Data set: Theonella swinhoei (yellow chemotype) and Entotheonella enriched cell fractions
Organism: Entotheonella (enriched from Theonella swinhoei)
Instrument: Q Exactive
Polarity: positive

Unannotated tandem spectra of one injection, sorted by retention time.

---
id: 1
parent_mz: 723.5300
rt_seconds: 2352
peaks:
  - {mz: 150.027, height: 44}
  - {mz: 157.122, height: 39}
  - {mz: 167.034, height: 156}
  - {mz: 171.138, height: 751}
  - {mz: 172.141, height: 80}
  - {mz: 175.133, height: 95}
  - {mz: 227.200, height: 1000}
  - {mz: 228.204, height: 145}
  - {mz: 233.174, height: 38}
  - {mz: 313.274, height: 30}
  - {mz: 354.209, height: 30}
  - {mz: 393.295, height: 25}
  - {mz: 592.442, height: 39}
  - {mz: 679.462, height: 24}

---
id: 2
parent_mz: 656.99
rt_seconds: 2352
peaks:
  - {mz: 231.142, height: 179}
  - {mz: 233.175, height: 270}
  - {mz: 245.226, height: 160}
  - {mz: 263.237, height: 209}
  - {mz: 280.263, height: 186}
  - {mz: 350.257, height: 384}
  - {mz: 350.760, height: 193}
  - {mz: 393.086, height: 142}
  - {mz: 525.180, height: 497}
  - {mz: 526.183, height: 368}
  - {mz: 581.243, height: 1000}
  - {mz: 582.246, height: 959}
  - {mz: 583.249, height: 286}
  - {mz: 638.309, height: 156}

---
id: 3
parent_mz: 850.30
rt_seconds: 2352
peaks:
  - {mz: 175.133, height: 1000}
  - {mz: 195.084, height: 117}
  - {mz: 233.175, height: 594}
  - {mz: 288.287, height: 127}
  - {mz: 291.216, height: 140}
  - {mz: 313.274, height: 549}
  - {mz: 416.146, height: 164}
  - {mz: 447.293, height: 124}
  - {mz: 505.334, height: 144}
  - {mz: 563.375, height: 157}
  - {mz: 621.418, height: 157}
  - {mz: 679.461, height: 153}
  - {mz: 737.503, height: 160}
  - {mz: 795.543, height: 176}

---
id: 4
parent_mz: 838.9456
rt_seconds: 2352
peaks:
  - {mz: 175.133, height: 555}
  - {mz: 199.169, height: 938}
  - {mz: 200.173, height: 92}
  - {mz: 227.201, height: 1000}
  - {mz: 228.204, height: 144}
  - {mz: 233.174, height: 191}
  - {mz: 304.260, height: 85}
  - {mz: 313.274, height: 376}
  - {mz: 328.182, height: 75}
  - {mz: 353.265, height: 148}
  - {mz: 371.264, height: 147}
  - {mz: 373.256, height: 81}
  - {mz: 525.179, height: 82}
  - {mz: 581.241, height: 133}

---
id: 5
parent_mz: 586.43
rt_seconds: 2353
peaks:
  - {mz: 149.023, height: 53}
  - {mz: 157.086, height: 41}
  - {mz: 157.122, height: 38}
  - {mz: 175.133, height: 88}
  - {mz: 227.200, height: 76}
  - {mz: 233.174, height: 29}
  - {mz: 256.263, height: 656}
  - {mz: 257.267, height: 136}
  - {mz: 304.261, height: 1000}
  - {mz: 305.264, height: 227}
  - {mz: 306.272, height: 34}

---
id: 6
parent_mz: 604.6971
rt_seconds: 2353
peaks:
  - {mz: 175.133, height: 1000}
  - {mz: 176.136, height: 106}
  - {mz: 233.175, height: 422}
  - {mz: 247.241, height: 166}
  - {mz: 256.263, height: 108}
  - {mz: 265.253, height: 117}
  - {mz: 282.279, height: 260}
  - {mz: 291.217, height: 96}
  - {mz: 313.274, height: 126}
  - {mz: 320.256, height: 700}
  - {mz: 321.260, height: 676}
  - {mz: 322.264, height: 147}
  - {mz: 505.333, height: 85}
  - {mz: 563.378, height: 112}

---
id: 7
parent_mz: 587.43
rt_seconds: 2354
peaks:
  - {mz: 149.023, height: 100}
  - {mz: 157.086, height: 30}
  - {mz: 157.122, height: 56}
  - {mz: 175.133, height: 84}
  - {mz: 177.055, height: 34}
  - {mz: 227.201, height: 29}
  - {mz: 256.263, height: 763}
  - {mz: 257.267, height: 148}
  - {mz: 282.279, height: 46}
  - {mz: 304.261, height: 1000}
  - {mz: 305.264, height: 282}
  - {mz: 306.272, height: 40}
  - {mz: 308.295, height: 34}
  - {mz: 313.273, height: 44}

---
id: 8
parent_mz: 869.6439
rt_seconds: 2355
peaks:
  - {mz: 233.175, height: 462}
  - {mz: 304.261, height: 1000}
  - {mz: 305.264, height: 607}
  - {mz: 306.272, height: 179}
  - {mz: 313.273, height: 304}
  - {mz: 353.266, height: 185}
  - {mz: 505.334, height: 151}
  - {mz: 525.180, height: 149}
  - {mz: 563.375, height: 173}
  - {mz: 581.243, height: 310}
  - {mz: 679.460, height: 176}
  - {mz: 737.503, height: 219}
  - {mz: 795.545, height: 180}
  - {mz: 853.582, height: 199}

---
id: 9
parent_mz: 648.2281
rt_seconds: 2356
peaks:
  - {mz: 233.175, height: 278}
  - {mz: 234.178, height: 35}
  - {mz: 251.184, height: 30}
  - {mz: 291.217, height: 68}
  - {mz: 313.274, height: 116}
  - {mz: 318.240, height: 62}
  - {mz: 320.256, height: 1000}
  - {mz: 349.258, height: 30}
  - {mz: 367.243, height: 32}
  - {mz: 367.284, height: 70}
  - {mz: 447.293, height: 42}
  - {mz: 505.335, height: 44}
  - {mz: 563.378, height: 61}
  - {mz: 621.417, height: 60}

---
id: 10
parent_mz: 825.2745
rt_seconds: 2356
peaks:
  - {mz: 175.133, height: 1000}
  - {mz: 176.137, height: 106}
  - {mz: 233.175, height: 511}
  - {mz: 291.216, height: 116}
  - {mz: 313.273, height: 336}
  - {mz: 314.276, height: 99}
  - {mz: 353.266, height: 317}
  - {mz: 495.343, height: 396}
  - {mz: 496.286, height: 168}
  - {mz: 496.360, height: 108}
  - {mz: 497.273, height: 130}
  - {mz: 581.247, height: 162}
  - {mz: 621.417, height: 95}
  - {mz: 659.289, height: 138}

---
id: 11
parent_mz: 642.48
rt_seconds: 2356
peaks:
  - {mz: 157.122, height: 376}
  - {mz: 159.138, height: 87}
  - {mz: 175.133, height: 1000}
  - {mz: 176.136, height: 81}
  - {mz: 177.164, height: 162}
  - {mz: 233.175, height: 397}
  - {mz: 259.242, height: 90}
  - {mz: 282.279, height: 157}
  - {mz: 291.216, height: 80}
  - {mz: 313.273, height: 518}
  - {mz: 314.276, height: 100}
  - {mz: 329.178, height: 88}
  - {mz: 447.293, height: 80}
  - {mz: 621.418, height: 157}

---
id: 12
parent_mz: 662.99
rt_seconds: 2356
peaks:
  - {mz: 137.133, height: 44}
  - {mz: 157.122, height: 35}
  - {mz: 175.133, height: 88}
  - {mz: 221.226, height: 38}
  - {mz: 239.237, height: 216}
  - {mz: 240.240, height: 47}
  - {mz: 257.247, height: 121}
  - {mz: 313.273, height: 1000}
  - {mz: 314.277, height: 263}
  - {mz: 315.280, height: 36}
  - {mz: 328.180, height: 47}
  - {mz: 329.177, height: 37}
  - {mz: 354.209, height: 41}
  - {mz: 402.216, height: 59}

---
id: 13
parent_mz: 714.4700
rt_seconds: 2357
peaks:
  - {mz: 175.133, height: 217}
  - {mz: 226.065, height: 164}
  - {mz: 240.081, height: 191}
  - {mz: 254.097, height: 138}
  - {mz: 308.140, height: 164}
  - {mz: 310.159, height: 720}
  - {mz: 311.164, height: 321}
  - {mz: 313.274, height: 1000}
  - {mz: 314.277, height: 234}
  - {mz: 329.177, height: 872}
  - {mz: 330.180, height: 172}
  - {mz: 347.188, height: 403}
  - {mz: 385.198, height: 109}
  - {mz: 403.213, height: 128}

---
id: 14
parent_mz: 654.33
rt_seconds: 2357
peaks:
  - {mz: 171.138, height: 45}
  - {mz: 175.133, height: 111}
  - {mz: 227.200, height: 85}
  - {mz: 233.175, height: 55}
  - {mz: 337.023, height: 90}
  - {mz: 393.086, height: 156}
  - {mz: 469.117, height: 93}
  - {mz: 525.180, height: 576}
  - {mz: 526.183, height: 171}
  - {mz: 581.243, height: 1000}
  - {mz: 582.246, height: 379}
  - {mz: 583.250, height: 69}
  - {mz: 637.305, height: 102}
  - {mz: 638.308, height: 42}

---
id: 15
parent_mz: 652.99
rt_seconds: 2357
peaks:
  - {mz: 171.138, height: 45}
  - {mz: 175.133, height: 93}
  - {mz: 227.200, height: 63}
  - {mz: 233.175, height: 45}
  - {mz: 320.256, height: 122}
  - {mz: 321.260, height: 52}
  - {mz: 337.023, height: 78}
  - {mz: 393.086, height: 125}
  - {mz: 469.117, height: 83}
  - {mz: 525.180, height: 554}
  - {mz: 526.184, height: 92}
  - {mz: 581.243, height: 1000}
  - {mz: 582.246, height: 236}
  - {mz: 637.305, height: 116}

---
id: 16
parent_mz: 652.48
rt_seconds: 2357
peaks:
  - {mz: 157.123, height: 32}
  - {mz: 171.138, height: 41}
  - {mz: 175.133, height: 87}
  - {mz: 227.200, height: 57}
  - {mz: 233.175, height: 43}
  - {mz: 320.256, height: 174}
  - {mz: 321.260, height: 45}
  - {mz: 337.023, height: 61}
  - {mz: 393.086, height: 106}
  - {mz: 469.117, height: 77}
  - {mz: 525.180, height: 519}
  - {mz: 581.243, height: 1000}
  - {mz: 637.306, height: 105}

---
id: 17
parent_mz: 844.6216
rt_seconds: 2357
peaks:
  - {mz: 175.133, height: 789}
  - {mz: 231.142, height: 400}
  - {mz: 233.175, height: 431}
  - {mz: 247.242, height: 464}
  - {mz: 265.253, height: 397}
  - {mz: 282.279, height: 1000}
  - {mz: 283.283, height: 196}
  - {mz: 313.274, height: 294}
  - {mz: 350.257, height: 973}
  - {mz: 350.759, height: 395}
  - {mz: 387.242, height: 174}
  - {mz: 525.180, height: 145}
  - {mz: 562.412, height: 239}
  - {mz: 581.242, height: 335}

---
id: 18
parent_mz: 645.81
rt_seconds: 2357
peaks:
  - {mz: 157.122, height: 380}
  - {mz: 159.138, height: 92}
  - {mz: 175.133, height: 1000}
  - {mz: 176.136, height: 84}
  - {mz: 233.175, height: 326}
  - {mz: 282.278, height: 40}
  - {mz: 291.216, height: 70}
  - {mz: 313.273, height: 348}
  - {mz: 314.276, height: 42}
  - {mz: 447.291, height: 65}
  - {mz: 505.335, height: 106}
  - {mz: 563.376, height: 113}
  - {mz: 581.241, height: 97}
  - {mz: 621.417, height: 109}

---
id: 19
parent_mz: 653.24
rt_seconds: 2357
peaks:
  - {mz: 157.122, height: 43}
  - {mz: 171.138, height: 53}
  - {mz: 175.133, height: 107}
  - {mz: 227.201, height: 79}
  - {mz: 233.175, height: 49}
  - {mz: 320.256, height: 62}
  - {mz: 337.023, height: 95}
  - {mz: 393.086, height: 130}
  - {mz: 469.118, height: 79}
  - {mz: 525.180, height: 555}
  - {mz: 526.183, height: 126}
  - {mz: 581.243, height: 1000}
  - {mz: 582.246, height: 277}
  - {mz: 637.305, height: 108}

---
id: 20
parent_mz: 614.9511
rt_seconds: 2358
peaks:
  - {mz: 170.154, height: 49}
  - {mz: 175.133, height: 92}
  - {mz: 177.164, height: 119}
  - {mz: 191.179, height: 84}
  - {mz: 247.242, height: 586}
  - {mz: 248.245, height: 262}
  - {mz: 263.237, height: 61}
  - {mz: 265.252, height: 462}
  - {mz: 266.256, height: 209}
  - {mz: 282.279, height: 1000}
  - {mz: 283.282, height: 468}
  - {mz: 284.291, height: 109}
  - {mz: 313.273, height: 124}
  - {mz: 314.275, height: 78}

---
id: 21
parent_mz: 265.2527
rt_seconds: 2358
peaks:
  - {mz: 55.055, height: 317}
  - {mz: 57.071, height: 404}
  - {mz: 67.055, height: 401}
  - {mz: 69.071, height: 994}
  - {mz: 71.086, height: 301}
  - {mz: 81.071, height: 758}
  - {mz: 83.086, height: 869}
  - {mz: 95.086, height: 1000}
  - {mz: 97.102, height: 837}
  - {mz: 98.985, height: 310}
  - {mz: 109.102, height: 589}
  - {mz: 121.102, height: 467}
  - {mz: 135.117, height: 478}
  - {mz: 265.252, height: 307}

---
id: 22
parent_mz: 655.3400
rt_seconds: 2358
peaks:
  - {mz: 157.122, height: 40}
  - {mz: 175.133, height: 89}
  - {mz: 227.201, height: 41}
  - {mz: 233.175, height: 49}
  - {mz: 337.023, height: 121}
  - {mz: 393.086, height: 168}
  - {mz: 469.117, height: 105}
  - {mz: 525.180, height: 619}
  - {mz: 526.184, height: 205}
  - {mz: 581.243, height: 1000}
  - {mz: 582.246, height: 416}
  - {mz: 583.249, height: 89}
  - {mz: 637.306, height: 90}
  - {mz: 638.308, height: 47}

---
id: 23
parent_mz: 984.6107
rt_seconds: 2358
peaks:
  - {mz: 147.117, height: 55}
  - {mz: 239.046, height: 45}
  - {mz: 313.274, height: 57}
  - {mz: 337.024, height: 241}
  - {mz: 354.209, height: 45}
  - {mz: 372.176, height: 46}
  - {mz: 393.086, height: 297}
  - {mz: 394.090, height: 47}
  - {mz: 469.118, height: 146}
  - {mz: 525.180, height: 747}
  - {mz: 526.183, height: 214}
  - {mz: 581.243, height: 1000}
  - {mz: 582.246, height: 338}
  - {mz: 637.305, height: 81}

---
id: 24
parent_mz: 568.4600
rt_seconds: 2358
peaks:
  - {mz: 123.117, height: 181}
  - {mz: 157.086, height: 65}
  - {mz: 175.133, height: 58}
  - {mz: 227.200, height: 97}
  - {mz: 282.279, height: 36}
  - {mz: 284.295, height: 315}
  - {mz: 285.298, height: 268}
  - {mz: 311.294, height: 277}
  - {mz: 312.297, height: 55}
  - {mz: 368.352, height: 1000}
  - {mz: 369.355, height: 288}
  - {mz: 370.359, height: 42}
  - {mz: 394.367, height: 54}
  - {mz: 568.458, height: 64}

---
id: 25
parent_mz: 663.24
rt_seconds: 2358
peaks:
  - {mz: 137.133, height: 52}
  - {mz: 157.122, height: 86}
  - {mz: 175.133, height: 197}
  - {mz: 233.175, height: 81}
  - {mz: 239.237, height: 245}
  - {mz: 240.240, height: 53}
  - {mz: 257.247, height: 119}
  - {mz: 313.273, height: 1000}
  - {mz: 314.277, height: 276}
  - {mz: 328.181, height: 55}
  - {mz: 329.177, height: 52}
  - {mz: 354.209, height: 130}
  - {mz: 402.216, height: 75}
  - {mz: 592.439, height: 72}

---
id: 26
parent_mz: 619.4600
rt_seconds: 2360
peaks:
  - {mz: 175.133, height: 1000}
  - {mz: 176.136, height: 109}
  - {mz: 233.175, height: 419}
  - {mz: 263.236, height: 104}
  - {mz: 280.264, height: 94}
  - {mz: 291.217, height: 100}
  - {mz: 304.261, height: 153}
  - {mz: 313.234, height: 310}
  - {mz: 313.273, height: 83}
  - {mz: 320.256, height: 269}
  - {mz: 339.287, height: 462}
  - {mz: 393.201, height: 108}
  - {mz: 447.292, height: 123}
  - {mz: 563.375, height: 81}

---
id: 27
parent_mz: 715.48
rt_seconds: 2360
peaks:
  - {mz: 175.133, height: 281}
  - {mz: 227.200, height: 186}
  - {mz: 240.080, height: 204}
  - {mz: 254.097, height: 197}
  - {mz: 308.142, height: 207}
  - {mz: 310.159, height: 812}
  - {mz: 311.165, height: 351}
  - {mz: 313.273, height: 1000}
  - {mz: 314.276, height: 240}
  - {mz: 329.177, height: 990}
  - {mz: 330.180, height: 267}
  - {mz: 347.187, height: 474}
  - {mz: 353.265, height: 170}
  - {mz: 433.152, height: 171}

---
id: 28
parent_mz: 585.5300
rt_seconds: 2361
peaks:
  - {mz: 157.086, height: 37}
  - {mz: 157.122, height: 28}
  - {mz: 175.133, height: 64}
  - {mz: 227.201, height: 73}
  - {mz: 256.263, height: 259}
  - {mz: 257.266, height: 33}
  - {mz: 304.261, height: 1000}
  - {mz: 305.264, height: 230}

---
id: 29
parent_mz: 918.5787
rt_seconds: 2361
peaks:
  - {mz: 83.050, height: 125}
  - {mz: 147.117, height: 144}
  - {mz: 239.047, height: 144}
  - {mz: 337.024, height: 845}
  - {mz: 338.028, height: 89}
  - {mz: 393.086, height: 596}
  - {mz: 394.090, height: 97}
  - {mz: 413.054, height: 49}
  - {mz: 469.117, height: 333}
  - {mz: 470.122, height: 93}
  - {mz: 525.180, height: 1000}
  - {mz: 526.184, height: 254}
  - {mz: 581.243, height: 653}
  - {mz: 582.247, height: 221}

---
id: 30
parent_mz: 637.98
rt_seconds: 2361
peaks:
  - {mz: 175.133, height: 78}
  - {mz: 239.047, height: 89}
  - {mz: 337.023, height: 516}
  - {mz: 354.268, height: 75}
  - {mz: 393.086, height: 490}
  - {mz: 394.090, height: 85}
  - {mz: 469.117, height: 301}
  - {mz: 470.120, height: 85}
  - {mz: 525.180, height: 1000}
  - {mz: 526.184, height: 348}
  - {mz: 527.187, height: 86}
  - {mz: 581.243, height: 892}
  - {mz: 582.246, height: 337}
  - {mz: 583.250, height: 76}

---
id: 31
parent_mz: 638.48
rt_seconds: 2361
peaks:
  - {mz: 175.133, height: 72}
  - {mz: 239.047, height: 78}
  - {mz: 337.023, height: 506}
  - {mz: 338.026, height: 73}
  - {mz: 393.086, height: 457}
  - {mz: 394.089, height: 92}
  - {mz: 469.117, height: 309}
  - {mz: 470.119, height: 70}
  - {mz: 525.180, height: 1000}
  - {mz: 526.183, height: 330}
  - {mz: 527.186, height: 79}
  - {mz: 581.242, height: 801}
  - {mz: 582.246, height: 328}
  - {mz: 583.250, height: 83}

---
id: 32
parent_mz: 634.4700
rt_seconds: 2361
peaks:
  - {mz: 157.122, height: 31}
  - {mz: 171.139, height: 37}
  - {mz: 175.133, height: 79}
  - {mz: 227.200, height: 37}
  - {mz: 233.174, height: 31}
  - {mz: 304.261, height: 284}
  - {mz: 305.265, height: 56}
  - {mz: 353.266, height: 1000}
  - {mz: 353.301, height: 62}
  - {mz: 354.268, height: 211}
  - {mz: 355.271, height: 24}

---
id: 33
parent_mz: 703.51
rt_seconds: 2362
peaks:
  - {mz: 157.122, height: 371}
  - {mz: 175.133, height: 1000}
  - {mz: 227.201, height: 234}
  - {mz: 233.175, height: 365}
  - {mz: 313.273, height: 710}
  - {mz: 354.208, height: 227}
  - {mz: 355.070, height: 233}
  - {mz: 363.940, height: 203}
  - {mz: 372.175, height: 300}
  - {mz: 416.147, height: 381}
  - {mz: 429.234, height: 230}
  - {mz: 457.264, height: 395}
  - {mz: 458.268, height: 208}
  - {mz: 701.480, height: 602}

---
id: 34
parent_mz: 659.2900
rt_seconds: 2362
peaks:
  - {mz: 149.023, height: 628}
  - {mz: 150.027, height: 61}
  - {mz: 157.122, height: 107}
  - {mz: 167.034, height: 89}
  - {mz: 175.133, height: 306}
  - {mz: 233.175, height: 121}
  - {mz: 239.237, height: 64}
  - {mz: 313.273, height: 297}
  - {mz: 379.281, height: 129}
  - {mz: 447.293, height: 57}
  - {mz: 505.335, height: 61}
  - {mz: 563.376, height: 61}
  - {mz: 621.419, height: 68}
  - {mz: 659.287, height: 1000}

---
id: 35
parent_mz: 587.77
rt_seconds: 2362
peaks:
  - {mz: 149.023, height: 60}
  - {mz: 157.086, height: 29}
  - {mz: 157.122, height: 39}
  - {mz: 175.133, height: 92}
  - {mz: 233.174, height: 26}
  - {mz: 256.263, height: 235}
  - {mz: 257.266, height: 51}
  - {mz: 282.278, height: 27}
  - {mz: 304.261, height: 1000}
  - {mz: 305.264, height: 315}
  - {mz: 306.272, height: 54}
  - {mz: 307.224, height: 24}
  - {mz: 308.091, height: 20}

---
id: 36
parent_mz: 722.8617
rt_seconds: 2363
peaks:
  - {mz: 157.122, height: 211}
  - {mz: 167.034, height: 307}
  - {mz: 171.138, height: 771}
  - {mz: 172.141, height: 88}
  - {mz: 175.133, height: 500}
  - {mz: 227.200, height: 1000}
  - {mz: 228.204, height: 173}
  - {mz: 233.174, height: 208}
  - {mz: 304.261, height: 89}
  - {mz: 354.208, height: 139}
  - {mz: 581.242, height: 89}
  - {mz: 592.439, height: 98}
  - {mz: 621.418, height: 85}
  - {mz: 679.460, height: 102}

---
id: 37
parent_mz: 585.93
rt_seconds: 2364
peaks:
  - {mz: 157.086, height: 26}
  - {mz: 157.123, height: 24}
  - {mz: 175.133, height: 45}
  - {mz: 227.200, height: 58}
  - {mz: 256.263, height: 137}
  - {mz: 257.267, height: 30}
  - {mz: 304.261, height: 1000}
  - {mz: 305.264, height: 216}
  - {mz: 306.272, height: 22}

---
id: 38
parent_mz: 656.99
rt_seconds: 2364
peaks:
  - {mz: 149.023, height: 490}
  - {mz: 157.122, height: 119}
  - {mz: 175.133, height: 340}
  - {mz: 233.175, height: 144}
  - {mz: 337.023, height: 213}
  - {mz: 393.086, height: 229}
  - {mz: 469.118, height: 143}
  - {mz: 525.180, height: 712}
  - {mz: 526.183, height: 519}
  - {mz: 527.186, height: 121}
  - {mz: 581.243, height: 1000}
  - {mz: 582.246, height: 969}
  - {mz: 583.248, height: 278}
  - {mz: 638.309, height: 113}

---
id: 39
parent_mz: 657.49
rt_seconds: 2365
peaks:
  - {mz: 149.023, height: 670}
  - {mz: 157.122, height: 118}
  - {mz: 167.034, height: 118}
  - {mz: 175.133, height: 329}
  - {mz: 233.174, height: 131}
  - {mz: 393.085, height: 103}
  - {mz: 394.090, height: 103}
  - {mz: 525.180, height: 204}
  - {mz: 526.184, height: 541}
  - {mz: 527.186, height: 142}
  - {mz: 581.242, height: 187}
  - {mz: 582.246, height: 1000}
  - {mz: 583.248, height: 340}
  - {mz: 638.307, height: 120}

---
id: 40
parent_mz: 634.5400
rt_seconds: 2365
peaks:
  - {mz: 157.122, height: 61}
  - {mz: 171.138, height: 62}
  - {mz: 175.133, height: 105}
  - {mz: 227.201, height: 93}
  - {mz: 233.175, height: 61}
  - {mz: 304.261, height: 307}
  - {mz: 305.264, height: 75}
  - {mz: 337.024, height: 39}
  - {mz: 353.265, height: 1000}
  - {mz: 353.303, height: 123}
  - {mz: 354.269, height: 245}
  - {mz: 393.085, height: 51}
  - {mz: 525.181, height: 129}
  - {mz: 581.242, height: 122}

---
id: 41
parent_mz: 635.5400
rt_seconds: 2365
peaks:
  - {mz: 147.117, height: 46}
  - {mz: 175.133, height: 47}
  - {mz: 227.200, height: 30}
  - {mz: 239.046, height: 57}
  - {mz: 304.261, height: 70}
  - {mz: 320.256, height: 41}
  - {mz: 337.023, height: 373}
  - {mz: 353.266, height: 276}
  - {mz: 353.303, height: 40}
  - {mz: 354.269, height: 76}
  - {mz: 393.086, height: 387}
  - {mz: 469.117, height: 255}
  - {mz: 525.180, height: 1000}
  - {mz: 581.243, height: 862}

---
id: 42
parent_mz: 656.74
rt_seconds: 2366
peaks:
  - {mz: 149.023, height: 234}
  - {mz: 175.133, height: 179}
  - {mz: 233.174, height: 69}
  - {mz: 337.023, height: 167}
  - {mz: 393.086, height: 198}
  - {mz: 469.118, height: 110}
  - {mz: 525.180, height: 629}
  - {mz: 526.184, height: 300}
  - {mz: 527.186, height: 65}
  - {mz: 581.243, height: 1000}
  - {mz: 582.246, height: 611}
  - {mz: 583.249, height: 153}
  - {mz: 637.305, height: 109}
  - {mz: 638.307, height: 74}

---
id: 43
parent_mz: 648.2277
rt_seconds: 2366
peaks:
  - {mz: 233.175, height: 607}
  - {mz: 234.178, height: 74}
  - {mz: 251.184, height: 82}
  - {mz: 291.217, height: 133}
  - {mz: 304.261, height: 131}
  - {mz: 309.227, height: 80}
  - {mz: 320.256, height: 1000}
  - {mz: 367.281, height: 463}
  - {mz: 368.285, height: 131}
  - {mz: 447.292, height: 60}
  - {mz: 525.180, height: 112}
  - {mz: 581.242, height: 190}
  - {mz: 582.244, height: 117}
  - {mz: 621.415, height: 77}

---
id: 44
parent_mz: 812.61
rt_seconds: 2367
peaks:
  - {mz: 175.133, height: 46}
  - {mz: 199.169, height: 908}
  - {mz: 200.172, height: 121}
  - {mz: 227.200, height: 1000}
  - {mz: 228.204, height: 157}
  - {mz: 233.174, height: 23}
  - {mz: 525.179, height: 22}
  - {mz: 581.243, height: 50}
  - {mz: 659.286, height: 21}

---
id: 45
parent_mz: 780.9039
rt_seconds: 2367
peaks:
  - {mz: 175.133, height: 1000}
  - {mz: 233.174, height: 357}
  - {mz: 285.009, height: 230}
  - {mz: 299.061, height: 213}
  - {mz: 307.262, height: 162}
  - {mz: 313.274, height: 267}
  - {mz: 353.266, height: 477}
  - {mz: 355.069, height: 242}
  - {mz: 359.028, height: 298}
  - {mz: 449.339, height: 157}
  - {mz: 525.180, height: 281}
  - {mz: 581.243, height: 465}
  - {mz: 582.248, height: 185}
  - {mz: 737.502, height: 143}

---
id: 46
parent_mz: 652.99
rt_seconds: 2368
peaks:
  - {mz: 171.138, height: 35}
  - {mz: 175.133, height: 70}
  - {mz: 227.200, height: 47}
  - {mz: 233.175, height: 31}
  - {mz: 320.256, height: 36}
  - {mz: 337.023, height: 88}
  - {mz: 393.086, height: 132}
  - {mz: 469.118, height: 80}
  - {mz: 525.180, height: 526}
  - {mz: 526.183, height: 116}
  - {mz: 581.243, height: 1000}
  - {mz: 582.246, height: 262}
  - {mz: 637.305, height: 115}
  - {mz: 638.308, height: 35}

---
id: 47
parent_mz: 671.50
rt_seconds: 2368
peaks:
  - {mz: 227.200, height: 593}
  - {mz: 233.175, height: 1000}
  - {mz: 234.178, height: 149}
  - {mz: 256.263, height: 176}
  - {mz: 285.010, height: 135}
  - {mz: 291.216, height: 200}
  - {mz: 339.286, height: 287}
  - {mz: 349.258, height: 122}
  - {mz: 355.069, height: 200}
  - {mz: 389.250, height: 160}
  - {mz: 447.292, height: 220}
  - {mz: 505.335, height: 285}
  - {mz: 563.377, height: 315}
  - {mz: 621.419, height: 398}

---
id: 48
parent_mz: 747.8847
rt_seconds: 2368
peaks:
  - {mz: 157.122, height: 381}
  - {mz: 175.133, height: 1000}
  - {mz: 184.074, height: 126}
  - {mz: 227.200, height: 118}
  - {mz: 233.175, height: 410}
  - {mz: 313.274, height: 267}
  - {mz: 320.256, height: 194}
  - {mz: 355.070, height: 131}
  - {mz: 359.029, height: 142}
  - {mz: 363.941, height: 208}
  - {mz: 563.379, height: 126}
  - {mz: 659.290, height: 158}
  - {mz: 679.463, height: 123}
  - {mz: 737.500, height: 122}

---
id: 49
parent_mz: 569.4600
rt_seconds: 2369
peaks:
  - {mz: 123.117, height: 160}
  - {mz: 175.133, height: 28}
  - {mz: 227.201, height: 33}
  - {mz: 284.294, height: 34}
  - {mz: 285.298, height: 26}
  - {mz: 311.294, height: 282}
  - {mz: 312.298, height: 74}
  - {mz: 328.321, height: 22}
  - {mz: 368.352, height: 1000}
  - {mz: 369.355, height: 294}
  - {mz: 370.358, height: 43}
  - {mz: 394.367, height: 45}

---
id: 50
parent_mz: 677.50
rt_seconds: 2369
peaks:
  - {mz: 199.169, height: 338}
  - {mz: 227.201, height: 878}
  - {mz: 233.175, height: 249}
  - {mz: 239.237, height: 307}
  - {mz: 313.273, height: 1000}
  - {mz: 314.277, height: 161}
  - {mz: 430.219, height: 81}
  - {mz: 431.221, height: 90}
  - {mz: 447.293, height: 78}
  - {mz: 484.171, height: 377}
  - {mz: 505.334, height: 84}
  - {mz: 563.375, height: 77}
  - {mz: 581.241, height: 67}
  - {mz: 621.420, height: 88}

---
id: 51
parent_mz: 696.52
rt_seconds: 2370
peaks:
  - {mz: 171.138, height: 512}
  - {mz: 199.169, height: 217}
  - {mz: 227.201, height: 651}
  - {mz: 228.204, height: 101}
  - {mz: 301.141, height: 311}
  - {mz: 337.023, height: 172}
  - {mz: 393.086, height: 214}
  - {mz: 413.266, height: 691}
  - {mz: 414.269, height: 253}
  - {mz: 469.118, height: 122}
  - {mz: 525.180, height: 697}
  - {mz: 526.184, height: 162}
  - {mz: 581.243, height: 1000}
  - {mz: 582.246, height: 313}

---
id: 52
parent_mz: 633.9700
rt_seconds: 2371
peaks:
  - {mz: 157.122, height: 62}
  - {mz: 171.138, height: 90}
  - {mz: 175.133, height: 154}
  - {mz: 227.200, height: 124}
  - {mz: 233.174, height: 59}
  - {mz: 304.261, height: 335}
  - {mz: 305.264, height: 58}
  - {mz: 351.287, height: 23}
  - {mz: 353.265, height: 1000}
  - {mz: 353.303, height: 217}
  - {mz: 354.269, height: 185}
  - {mz: 354.307, height: 33}
  - {mz: 416.148, height: 24}

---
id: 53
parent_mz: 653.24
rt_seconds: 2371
peaks:
  - {mz: 157.122, height: 32}
  - {mz: 171.138, height: 46}
  - {mz: 175.133, height: 89}
  - {mz: 227.200, height: 72}
  - {mz: 233.175, height: 40}
  - {mz: 337.023, height: 81}
  - {mz: 393.086, height: 128}
  - {mz: 469.117, height: 84}
  - {mz: 525.180, height: 511}
  - {mz: 526.183, height: 109}
  - {mz: 581.243, height: 1000}
  - {mz: 582.246, height: 280}
  - {mz: 637.305, height: 109}
  - {mz: 638.308, height: 34}

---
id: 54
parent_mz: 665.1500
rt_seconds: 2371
peaks:
  - {mz: 157.122, height: 361}
  - {mz: 159.138, height: 86}
  - {mz: 175.133, height: 1000}
  - {mz: 176.136, height: 91}
  - {mz: 233.175, height: 406}
  - {mz: 251.185, height: 50}
  - {mz: 291.217, height: 96}
  - {mz: 313.274, height: 53}
  - {mz: 320.255, height: 52}
  - {mz: 354.208, height: 176}
  - {mz: 359.028, height: 84}
  - {mz: 505.335, height: 60}
  - {mz: 563.378, height: 61}
  - {mz: 621.420, height: 62}

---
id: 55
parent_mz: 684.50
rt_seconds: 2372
peaks:
  - {mz: 149.023, height: 116}
  - {mz: 157.122, height: 157}
  - {mz: 175.133, height: 433}
  - {mz: 195.084, height: 220}
  - {mz: 233.175, height: 194}
  - {mz: 320.255, height: 128}
  - {mz: 353.266, height: 1000}
  - {mz: 353.303, height: 184}
  - {mz: 354.268, height: 249}
  - {mz: 359.028, height: 160}
  - {mz: 389.160, height: 109}
  - {mz: 416.146, height: 89}
  - {mz: 457.264, height: 327}
  - {mz: 458.268, height: 108}

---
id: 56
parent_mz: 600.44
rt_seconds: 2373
peaks:
  - {mz: 175.133, height: 143}
  - {mz: 233.175, height: 61}
  - {mz: 247.242, height: 36}
  - {mz: 265.253, height: 36}
  - {mz: 282.279, height: 80}
  - {mz: 304.260, height: 25}
  - {mz: 318.240, height: 38}
  - {mz: 320.256, height: 1000}
  - {mz: 321.260, height: 149}
  - {mz: 447.293, height: 23}
  - {mz: 505.333, height: 21}
  - {mz: 563.379, height: 21}

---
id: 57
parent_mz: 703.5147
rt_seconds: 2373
peaks:
  - {mz: 149.023, height: 322}
  - {mz: 157.122, height: 238}
  - {mz: 175.133, height: 541}
  - {mz: 195.084, height: 155}
  - {mz: 233.175, height: 210}
  - {mz: 355.069, height: 157}
  - {mz: 363.940, height: 193}
  - {mz: 411.141, height: 185}
  - {mz: 416.147, height: 340}
  - {mz: 429.233, height: 188}
  - {mz: 457.264, height: 365}
  - {mz: 458.267, height: 189}
  - {mz: 511.218, height: 354}
  - {mz: 701.481, height: 1000}

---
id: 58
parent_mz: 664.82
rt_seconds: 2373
peaks:
  - {mz: 157.122, height: 377}
  - {mz: 159.138, height: 92}
  - {mz: 175.133, height: 1000}
  - {mz: 176.136, height: 100}
  - {mz: 233.174, height: 416}
  - {mz: 291.216, height: 88}
  - {mz: 304.260, height: 64}
  - {mz: 354.209, height: 212}
  - {mz: 359.027, height: 86}
  - {mz: 447.293, height: 79}
  - {mz: 505.334, height: 74}
  - {mz: 563.376, height: 66}
  - {mz: 592.439, height: 58}
  - {mz: 621.418, height: 122}

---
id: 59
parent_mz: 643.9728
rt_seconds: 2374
peaks:
  - {mz: 177.164, height: 121}
  - {mz: 233.174, height: 1000}
  - {mz: 234.177, height: 109}
  - {mz: 247.242, height: 107}
  - {mz: 251.185, height: 69}
  - {mz: 265.251, height: 102}
  - {mz: 282.279, height: 595}
  - {mz: 283.284, height: 76}
  - {mz: 291.216, height: 131}
  - {mz: 309.225, height: 88}
  - {mz: 313.273, height: 114}
  - {mz: 327.288, height: 74}
  - {mz: 581.246, height: 131}
  - {mz: 621.418, height: 111}

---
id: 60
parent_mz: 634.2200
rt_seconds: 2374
peaks:
  - {mz: 157.122, height: 86}
  - {mz: 171.138, height: 144}
  - {mz: 175.133, height: 229}
  - {mz: 199.169, height: 32}
  - {mz: 227.200, height: 182}
  - {mz: 233.175, height: 91}
  - {mz: 304.261, height: 345}
  - {mz: 305.265, height: 75}
  - {mz: 351.287, height: 33}
  - {mz: 353.265, height: 1000}
  - {mz: 353.303, height: 233}
  - {mz: 354.268, height: 197}
  - {mz: 354.306, height: 48}
  - {mz: 416.147, height: 56}
